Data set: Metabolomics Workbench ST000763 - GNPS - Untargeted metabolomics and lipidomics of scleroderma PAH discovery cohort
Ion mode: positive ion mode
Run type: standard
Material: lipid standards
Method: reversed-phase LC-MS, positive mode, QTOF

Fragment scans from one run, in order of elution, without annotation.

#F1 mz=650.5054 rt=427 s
    334.2425  417
    534.5341  245
    542.4557  30
    552.5464  45
    572.4579  61
    650.5005  1000

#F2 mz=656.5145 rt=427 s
    252.9899  70
    265.2715  36
    281.0090  37
    281.0195  65
    309.0401  142
    309.0539  127
    337.0720  81
    549.3048  52
    574.5201  1000
    591.3653  27
    591.3918  81
    615.4547  137
    615.4810  27
    621.4225  353

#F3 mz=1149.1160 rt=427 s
    264.2682  106
    516.5325  33
    534.5291  1000
    552.5399  732
    597.5888  83
    597.6091  110
    1104.0518  282
    1104.0820  24
    1149.1000  66

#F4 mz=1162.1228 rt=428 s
    59.0639  78
    492.3538  34
    610.5846  1000
    646.4584  52
    1158.6345  35
    1162.1219  183

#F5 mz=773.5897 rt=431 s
    146.9747  28
    184.0724  134
    492.3435  73
    601.4989  41
    601.5258  51
    725.4800  34
    725.5168  177
    762.6057  1000
    763.6005  52
    763.6506  21

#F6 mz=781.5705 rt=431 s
    492.3300  50
    492.3503  112
    579.5081  25
    579.5381  49
    646.4401  33
    654.2949  19
    741.4663  59
    741.4926  56
    762.5998  10
    781.5740  1000

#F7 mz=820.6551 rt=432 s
    184.0731  137
    580.5390  55
    721.5587  36
    760.5089  22
    762.6005  1000
    820.6541  206

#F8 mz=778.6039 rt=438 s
    59.0632  16
    579.5366  617
    720.5543  330
    743.6224  23
    778.6085  1000

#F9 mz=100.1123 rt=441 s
    53.0414  43
    55.0575  1000
    83.0874  742
    100.1139  934

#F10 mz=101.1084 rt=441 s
    55.0580  74
    55.0684  11
    56.0604  149
    59.0621  272
    60.0461  18
    84.0895  192
    101.1092  1000

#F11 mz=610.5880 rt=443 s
    59.0609  250
    264.2627  59
    610.5848  1000

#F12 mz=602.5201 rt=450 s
    88.0784  221
    88.1127  551
    417.2618  49
    537.2535  22
    602.5258  1000

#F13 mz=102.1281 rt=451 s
    58.0682  74
    60.0477  674
    60.0850  151
    72.0850  17
    74.0987  56
    102.1296  1000

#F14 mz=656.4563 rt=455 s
    268.9644  34
    281.0157  58
    281.0313  150
    309.0515  472
    337.0786  133
    561.3298  73
    591.3738  1000
    621.4058  180
    621.4382  120
    656.4624  573

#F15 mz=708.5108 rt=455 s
    439.2034  24
    495.2670  191
    551.3298  219
    593.5099  21
    607.3899  347
    663.4549  696
    708.5119  1000

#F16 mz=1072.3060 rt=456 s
    221.0860  9
    266.9962  14
    281.0492  47
    341.0201  42
    355.0709  160
    371.1020  161
    415.0396  9
    429.0898  114
    445.1223  112
    503.1073  57
    519.1375  23
    577.1288  18
    1037.2760  116
    1072.3082  1000

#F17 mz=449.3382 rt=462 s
    59.0617  295
    241.0610  66
    449.3353  1000

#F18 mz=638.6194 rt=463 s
    283.2570  64
    638.6225  1000

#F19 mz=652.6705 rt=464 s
    88.1143  429
    100.1145  25
    265.2791  151
    534.5201  172
    535.5181  873
    535.5439  215
    553.5473  640
    565.5639  1000

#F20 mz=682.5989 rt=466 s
    83.0868  5
    100.1130  228
    497.2827  13
    552.3432  8
    553.3393  47
    553.3654  8
    579.5283  14
    609.3936  58
    665.4664  152
    680.4176  13
    682.6000  1000

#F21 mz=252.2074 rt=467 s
    101.0708  116
    109.0426  72
    123.0484  77
    126.0690  331
    149.0226  113
    150.0281  113
    151.0505  113
    151.0862  78
    168.1122  546
    179.1057  62
    210.0860  176
    210.1244  134
    235.1711  1000
    252.2065  871

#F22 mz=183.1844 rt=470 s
    99.0553  43
    124.1121  145
    183.1835  1000

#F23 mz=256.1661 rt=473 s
    59.0519  88
    105.0385  184
    113.9518  452
    127.0890  283
    131.9602  66
    154.9776  1000
    163.0744  742
    173.1305  76
    174.0175  76
    195.9538  442
    196.0322  181
    196.1448  80
    196.9155  121
    239.1464  798

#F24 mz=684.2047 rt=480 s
    147.0655  15
    207.0327  30
    221.0852  49
    267.0003  21
    281.0511  34
    295.1022  15
    324.9833  10
    341.0161  198
    355.0702  114
    400.9858  25
    429.0905  272
    489.0571  9
    682.0215  9
    684.2021  1000

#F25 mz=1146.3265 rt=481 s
    221.0813  9
    267.0008  9
    281.0506  36
    341.0142  35
    355.0694  108
    371.1006  123
    415.0386  11
    429.0910  65
    445.1261  92
    503.0999  37
    519.1533  11
    1084.3113  14
    1111.3020  125
    1146.3265  1000

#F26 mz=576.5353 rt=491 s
    87.0433  39
    102.1258  39
    165.0916  25
    177.1131  19
    177.1268  19
    221.1383  29
    277.2156  70
    277.2309  24
    559.3707  299
    559.4106  34
    576.5320  1000

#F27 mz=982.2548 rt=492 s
    223.0587  24
    266.9998  33
    281.0523  60
    297.0852  39
    341.0096  44
    341.0282  18
    355.0723  212
    371.0951  78
    371.1099  62
    373.0970  14
    429.0901  109
    445.1216  138
    519.1467  26
    982.2535  1000

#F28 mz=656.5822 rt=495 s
    224.9568  64
    281.0158  240
    297.0143  46
    309.0484  471
    325.0464  43
    337.0769  97
    549.3027  87
    561.3220  31
    579.3438  38
    579.3757  58
    591.3768  723
    621.4218  314
    639.4355  198
    656.5842  1000

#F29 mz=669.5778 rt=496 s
    59.0622  185
    669.5783  1000

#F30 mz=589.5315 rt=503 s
    59.0639  266
    143.0131  55
    589.5323  1000

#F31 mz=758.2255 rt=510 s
    147.0658  19
    207.0319  18
    221.0844  34
    266.9996  8
    281.0510  164
    295.1033  8
    326.9655  15
    341.0181  83
    355.0705  48
    369.1231  6
    415.0364  57
    429.0891  83
    503.1066  128
    758.2192  1000

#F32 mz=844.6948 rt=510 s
    219.1743  96
    243.0783  202
    299.1415  56
    351.1337  246
    407.2001  238
    463.2627  59
    589.4020  150
    645.4631  167
    749.4671  64
    767.4724  62
    784.4650  64
    791.5636  40
    827.6644  1000
    844.7011  285

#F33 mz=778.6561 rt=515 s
    193.0171  37
    221.0481  207
    237.0433  34
    461.2980  74
    473.3321  295
    489.3263  31
    579.5380  52
    713.5775  44
    725.6089  102
    743.6234  1000
    761.6331  85
    778.6601  825

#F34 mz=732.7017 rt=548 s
    88.1134  136
    133.0823  5
    183.2084  7
    463.4039  8
    547.3278  6
    547.3486  14
    645.5976  13
    715.5165  13
    715.6030  6
    732.6978  1000

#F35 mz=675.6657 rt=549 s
    360.3529  271
    640.6292  1000
    658.6396  26
    675.6660  115

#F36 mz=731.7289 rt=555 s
    74.0984  494
    88.1119  15
    102.1257  25
    629.5239  21
    695.5760  22
    731.7293  1000

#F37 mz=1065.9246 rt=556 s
    149.0225  117
    261.1517  41
    391.2860  1000
    408.3172  78
    640.5997  32
    640.6308  907
    675.6658  324
    680.6224  267
    1005.6276  122
    1007.7794  162
    1065.9236  825

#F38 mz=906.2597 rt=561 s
    147.0707  9
    207.0317  13
    221.0850  29
    281.0518  29
    341.0197  60
    355.0690  109
    429.0874  156
    503.1101  10
    818.8098  41
    906.2578  1000

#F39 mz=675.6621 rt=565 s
    360.3533  146
    640.6271  1000
    658.6383  20
    675.6655  115

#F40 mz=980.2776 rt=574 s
    147.0659  8
    207.0320  11
    221.0846  38
    281.0510  82
    295.1025  16
    341.0172  39
    355.0698  81
    369.1221  10
    415.0371  22
    429.0884  129
    503.1071  100
    963.2515  18
    963.7259  50
    980.2772  1000

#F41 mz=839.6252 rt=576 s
    521.2507  29
    522.2695  42
    719.4386  30
    743.4370  50
    761.5055  61
    762.5059  509
    773.5490  28
    774.5451  374
    779.4366  23
    792.5153  30
    792.5597  260
    804.5650  37
    822.6205  41
    839.6249  1000

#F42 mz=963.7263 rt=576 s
    165.1291  15
    291.2334  109
    347.2560  27
    471.0505  10
    655.4922  136
    673.5313  9
    874.1355  13
    903.4033  7
    903.5242  37
    903.5709  27
    960.6313  14
    963.7273  1000

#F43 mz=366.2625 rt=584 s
    88.1130  394
    201.0465  114
    279.0945  1000
    296.9175  34
    366.2654  79

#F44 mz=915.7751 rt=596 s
    266.9990  72
    281.0495  150
    297.0807  36
    341.0189  143
    355.0709  360
    356.0698  75
    371.1029  295
    372.1075  50
    429.0890  181
    430.0914  41
    445.1234  109
    446.1197  46
    503.1113  49
    915.7654  1000

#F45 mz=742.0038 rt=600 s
    576.8406  9
    576.8610  7
    577.8514  301
    659.9316  122
    742.0107  1000

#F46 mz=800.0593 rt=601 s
    59.0629  49
    391.3023  125
    695.7291  72
    695.8314  96
    695.9022  48
    703.8834  24
    737.8595  49
    737.9036  25
    739.8487  197
    800.0583  1000

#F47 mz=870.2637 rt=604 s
    564.7948  39
    564.8183  24
    565.8082  561
    566.8027  45
    581.8345  38
    597.8547  29
    612.8935  14
    613.8904  376
    614.8846  19
    810.0834  22
    870.2711  1000

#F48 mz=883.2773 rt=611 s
    577.8171  40
    578.8159  192
    579.8240  193
    580.8262  112
    581.8346  47
    582.8386  13
    609.8802  10
    610.8713  134
    611.8787  128
    612.8849  69
    613.8856  8
    613.9117  26
    823.1268  5
    883.2802  1000

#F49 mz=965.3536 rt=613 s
    100.1189  33
    905.6257  134
    965.3521  1000

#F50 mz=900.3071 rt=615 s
    594.8415  19
    595.8502  265
    596.8572  244
    597.8608  97
    598.8681  11
    610.8690  10
    611.8793  157
    612.8854  134
    613.8896  43
    900.3108  1000

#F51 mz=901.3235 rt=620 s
    595.8511  9
    595.8615  9
    596.8534  302
    597.8588  183
    598.8790  25
    612.8827  199
    613.8927  242
    614.8998  24
    901.3101  1000

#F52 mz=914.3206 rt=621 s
    608.8610  30
    609.8657  371
    610.8723  392
    611.8786  283
    612.8845  163
    613.8911  74
    614.8933  9
    914.3261  1000

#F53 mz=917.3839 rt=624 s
    611.8799  167
    612.8853  1000
    613.8924  717
    614.8962  104

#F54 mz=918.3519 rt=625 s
    612.8860  202
    613.8908  1000
    614.8979  193
    918.3499  902

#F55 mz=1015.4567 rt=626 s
    114.0943  661
    116.1067  1000
    116.1475  472
    117.1439  502
    118.0791  504
    1015.4520  985

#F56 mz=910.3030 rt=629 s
    580.5386  9
    605.8439  122
    606.8498  159
    607.8570  149
    608.8634  111
    609.8707  105
    610.8702  62
    611.8777  46
    612.8801  7
    910.3020  1000

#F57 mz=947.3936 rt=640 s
    609.8685  8
    610.8724  70
    611.8803  95
    612.8842  58
    613.8906  23
    641.9245  16
    642.9303  186
    643.9382  176
    644.9416  110
    645.9503  41
    947.3914  1000

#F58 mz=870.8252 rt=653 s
    579.5278  14
    580.5361  126
    581.5430  364
    582.5447  459
    583.5484  301
    870.8307  1000

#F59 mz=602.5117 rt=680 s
    88.0762  198
    88.1135  1000
    525.2230  188
    537.2584  60

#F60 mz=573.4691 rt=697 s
    59.0628  186
    573.4614  1000

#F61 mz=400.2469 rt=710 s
    74.0993  149
    88.0762  102
    88.1138  1000
    128.9557  55
    220.9172  96
    256.9703  87
    271.1477  53
    279.9324  199
    339.9709  309
    339.9923  60
    400.2511  790

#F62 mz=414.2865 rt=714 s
    88.0763  44
    88.1135  1000
    100.1147  32
    102.1289  102
    208.9535  29
    266.0334  44
    301.1497  64
    302.1555  67
    330.9226  55
    341.1910  44
    353.9398  108
    353.9780  32
    354.0100  95
    378.9227  157

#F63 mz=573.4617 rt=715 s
    59.0636  363
    252.9808  140
    253.9841  35
    261.1171  195
    415.2816  90
    437.2147  138
    455.2200  94
    490.2373  243
    512.9445  199
    513.1641  448
    513.2067  50
    573.4585  1000

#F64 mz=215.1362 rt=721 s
    54.9388  28
    69.9633  106
    71.9424  57
    113.9514  1000
    131.9629  109
    141.9559  28
    154.9771  685
    155.9996  21
    173.1284  44
    174.0080  114
    215.1378  49

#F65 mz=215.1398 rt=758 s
    69.9630  112
    71.9418  52
    113.9516  1000
    131.9601  109
    154.9776  704
    155.9972  54
    173.1298  48
    174.0080  66

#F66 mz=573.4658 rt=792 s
    59.0645  212
    261.1150  27
    513.1768  95
    573.4666  1000

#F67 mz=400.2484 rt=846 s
    74.0998  149
    88.0768  186
    88.1136  1000
    128.9522  70
    220.9175  147
    279.9322  373
    295.9705  43
    339.9703  297
    400.2485  781

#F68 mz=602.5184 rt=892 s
    88.0769  134
    88.1133  504
    525.2282  51
    537.2596  10
    602.5105  1000

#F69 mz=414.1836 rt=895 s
    88.0780  77
    88.1138  1000
    102.1270  52
    105.0282  23
    180.9787  34
    208.9473  33
    266.0288  74
    353.9062  86
    353.9432  331
    378.9163  542
    396.9345  79
    414.1830  150

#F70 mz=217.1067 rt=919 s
    54.9916  102
    98.9760  941
    157.0210  103
    158.0115  1000
    175.9815  55
    217.1058  485

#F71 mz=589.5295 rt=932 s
    59.0635  207
    506.2689  143
    589.5297  1000

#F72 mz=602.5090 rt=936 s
    88.0776  290
    88.1135  1000
    217.1190  110
    525.2170  98
    537.2541  99
    542.2349  50

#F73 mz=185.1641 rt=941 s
    55.0603  36
    84.0832  562
    100.1134  147
    126.0937  165
    142.9388  117
    167.9749  381
    185.1675  1000

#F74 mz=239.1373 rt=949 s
    77.0400  116
    80.9508  529
    84.0878  54
    100.1120  29
    105.0360  181
    163.0747  188
    180.9779  119
    197.0933  83
    239.1375  1000

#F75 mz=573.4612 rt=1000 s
    59.0624  172
    88.1121  14
    453.1861  78
    573.4650  1000

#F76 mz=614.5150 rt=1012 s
    100.1127  253
    252.9846  39
    266.9991  27
    281.0143  92
    295.0298  46
    309.0480  26
    521.2707  30
    549.3286  31
    563.3437  89
    579.3488  18
    579.3788  114
    597.3812  40
    597.4647  48
    614.5142  1000

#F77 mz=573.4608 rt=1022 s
    59.0616  1000
    453.1905  103

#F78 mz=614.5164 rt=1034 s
    100.1123  220
    252.9874  20
    267.0008  24
    281.0154  98
    295.0311  30
    309.0471  23
    549.3192  31
    551.3039  21
    563.3329  66
    563.3576  21
    579.3746  145
    597.3841  16
    597.4607  21
    614.5181  1000

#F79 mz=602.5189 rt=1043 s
    88.0770  391
    88.1133  1000
    100.1130  30

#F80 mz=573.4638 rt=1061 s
    59.0633  161
    453.1745  66
    573.4654  1000

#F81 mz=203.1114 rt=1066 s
    61.9292  74
    71.9555  106
    82.9999  1000
    98.1007  155
    101.0094  567
    101.9504  301
    111.0029  99
    120.9450  69
    143.0194  225
    143.0556  994
    162.0385  120
    203.1101  358

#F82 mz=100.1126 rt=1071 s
    53.0417  40
    55.0578  1000
    83.0876  706
    100.1139  722

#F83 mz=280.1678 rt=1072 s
    89.1156  131
    98.9726  419
    98.9790  408
    128.9513  118
    149.0211  359
    150.0267  113
    159.0008  473
    159.0387  466
    160.0030  467
    160.0333  307
    174.0609  183
    201.0529  229
    202.0496  1000
    238.1521  160

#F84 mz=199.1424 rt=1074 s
    54.9880  52
    57.9380  160
    98.9590  140
    98.9773  140
    115.0419  25
    116.9438  51
    116.9499  177
    157.0989  176
    157.9730  1000
    158.0128  177
    180.9693  157
    180.9807  63
    199.1459  693

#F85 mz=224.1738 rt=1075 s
    73.0316  35
    77.0395  180
    119.0524  179
    122.0759  91
    164.1208  157
    165.0477  1000
    182.1426  111

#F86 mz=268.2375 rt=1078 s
    59.0539  65
    84.0827  97
    106.9654  175
    126.0936  75
    127.0845  72
    143.1536  591
    152.1055  52
    155.0870  79
    167.1508  82
    184.1005  57
    207.9141  61
    209.1670  163
    226.1155  127
    268.2368  1000

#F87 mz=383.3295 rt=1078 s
    112.9210  133
    130.9328  311
    172.9762  141
    174.9326  128
    202.9691  112
    218.9070  111
    218.9526  206
    219.0192  164
    234.9831  131
    260.9648  144
    260.9796  138
    322.9676  103
    322.9903  331
    383.3302  1000

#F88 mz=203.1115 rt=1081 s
    82.9979  960
    101.0089  676
    128.9576  124
    143.0179  348
    143.0355  130
    143.0548  1000
    143.0698  130
    190.0352  150
    203.1138  907

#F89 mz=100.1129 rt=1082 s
    53.0419  36
    55.0575  1000
    83.0874  745
    100.1144  722

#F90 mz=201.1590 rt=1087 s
    54.9913  97
    59.9346  72
    98.9761  1000
    99.9798  568
    100.9576  327
    114.0542  80
    118.9416  122
    140.0008  286
    141.0122  177
    141.0422  133
    159.1132  70
    159.9692  565
    160.0340  118
    201.1629  501

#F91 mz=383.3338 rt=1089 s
    130.9315  289
    172.9812  190
    174.9232  99
    201.0085  82
    202.9747  91
    218.9135  80
    218.9501  206
    256.9634  98
    263.0242  87
    278.9683  81
    322.9545  133
    322.9880  459
    339.0034  183
    383.3323  1000

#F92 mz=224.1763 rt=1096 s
    82.0310  256
    84.0813  130
    102.9678  287
    138.9657  167
    140.0825  670
    150.0315  87
    165.0035  1000
    165.0552  91
    182.1248  765

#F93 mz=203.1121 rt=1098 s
    83.0018  238
    101.0101  309
    143.0189  31
    143.0563  1000
